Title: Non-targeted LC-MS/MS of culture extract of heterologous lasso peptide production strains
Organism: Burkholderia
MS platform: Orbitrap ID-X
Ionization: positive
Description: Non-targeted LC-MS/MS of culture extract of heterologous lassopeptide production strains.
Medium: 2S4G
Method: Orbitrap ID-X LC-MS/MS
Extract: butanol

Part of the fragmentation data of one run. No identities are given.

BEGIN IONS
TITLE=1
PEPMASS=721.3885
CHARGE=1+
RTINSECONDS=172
127.0886 487
155.0840 221
181.1004 82
183.1524 190
187.1111 493
244.1338 97
268.1346 181
268.1706 92
325.1572 194
357.1839 530
365.2253 110
454.2390 999
511.2613 547
535.2979 126
END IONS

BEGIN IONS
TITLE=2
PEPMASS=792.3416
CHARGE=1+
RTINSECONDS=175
108.0443 48
189.0869 73
205.0971 999
223.1077 63
233.0921 320
346.1399 48
387.2035 36
403.1617 252
472.2186 87
522.2338 287
550.2292 445
603.2770 39
660.2978 40
738.3066 276
END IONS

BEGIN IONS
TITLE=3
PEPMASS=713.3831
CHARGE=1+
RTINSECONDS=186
86.0613 417
127.0886 192
132.0676 222
169.1365 263
171.0794 217
199.1476 849
227.1431 357
284.1663 999
355.2409 410
383.2372 364
454.2751 244
543.2876 309
554.3414 284
582.3369 539
END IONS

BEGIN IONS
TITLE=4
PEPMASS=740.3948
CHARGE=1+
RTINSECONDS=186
127.0886 738
155.0840 582
169.1365 862
171.0793 321
187.1110 598
244.1337 881
254.1548 416
339.2091 331
414.2073 622
440.2598 643
479.2706 377
497.2814 999
554.3048 404
570.2997 975
END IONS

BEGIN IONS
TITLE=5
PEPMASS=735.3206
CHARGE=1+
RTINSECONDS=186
108.0460 60
127.0885 46
171.0793 45
205.0768 57
205.1008 999
223.1117 70
233.0964 310
283.1456 67
403.1694 205
472.2282 77
515.2925 48
522.2446 200
550.2405 311
681.3010 235
END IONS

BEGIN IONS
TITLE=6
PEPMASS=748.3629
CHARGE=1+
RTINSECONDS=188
86.0619 205
171.0805 522
188.1079 244
242.1196 999
259.1471 142
299.1426 150
313.1955 456
341.1910 389
398.2146 155
418.2202 177
446.2154 245
517.2902 166
544.2872 731
545.2863 338
END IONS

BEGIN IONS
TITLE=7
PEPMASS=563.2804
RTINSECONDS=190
110.0719 164
120.0816 139
127.0874 135
132.0664 76
155.0827 122
226.1207 101
227.1233 65
307.1415 65
308.1619 72
353.1466 142
406.1743 192
450.2012 999
519.2587 63
563.2869 994
END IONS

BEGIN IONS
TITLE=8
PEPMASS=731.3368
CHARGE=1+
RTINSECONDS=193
86.0612 321
127.0886 623
143.0838 86
155.0840 207
171.0794 246
229.1377 267
257.1333 95
260.1289 621
268.1345 137
290.1559 116
325.1570 191
375.1742 149
444.2333 427
472.2283 999
END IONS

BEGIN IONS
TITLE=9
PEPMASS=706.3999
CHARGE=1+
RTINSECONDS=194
127.0876 58
212.1413 44
226.1210 51
237.1368 57
294.1588 102
308.1745 56
365.1959 66
519.2720 48
590.3115 42
635.3281 105
661.3831 41
678.4084 82
689.3745 37
706.3978 999
END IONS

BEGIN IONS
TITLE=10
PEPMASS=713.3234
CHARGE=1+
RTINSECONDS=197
86.0972 47
171.0776 37
271.1418 43
286.1414 80
357.1773 47
438.1969 81
440.1913 149
486.1957 47
509.2323 70
539.2580 265
585.2642 64
596.2811 38
642.2836 681
713.3188 999
END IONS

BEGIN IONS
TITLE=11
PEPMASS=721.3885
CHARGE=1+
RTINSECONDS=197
86.0612 115
127.0885 732
155.0839 338
171.0794 93
183.1523 222
187.1109 581
244.1337 122
268.1342 203
268.1703 98
325.1568 270
357.1836 678
454.2386 999
511.2608 745
535.2972 148
END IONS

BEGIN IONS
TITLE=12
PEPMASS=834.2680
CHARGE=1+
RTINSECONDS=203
286.0401 44
288.1557 51
292.1042 33
314.0351 101
316.0504 40
333.0532 102
375.0514 66
382.0857 43
399.0886 26
483.0958 110
531.1443 37
574.1508 999
699.3452 32
770.3783 170
END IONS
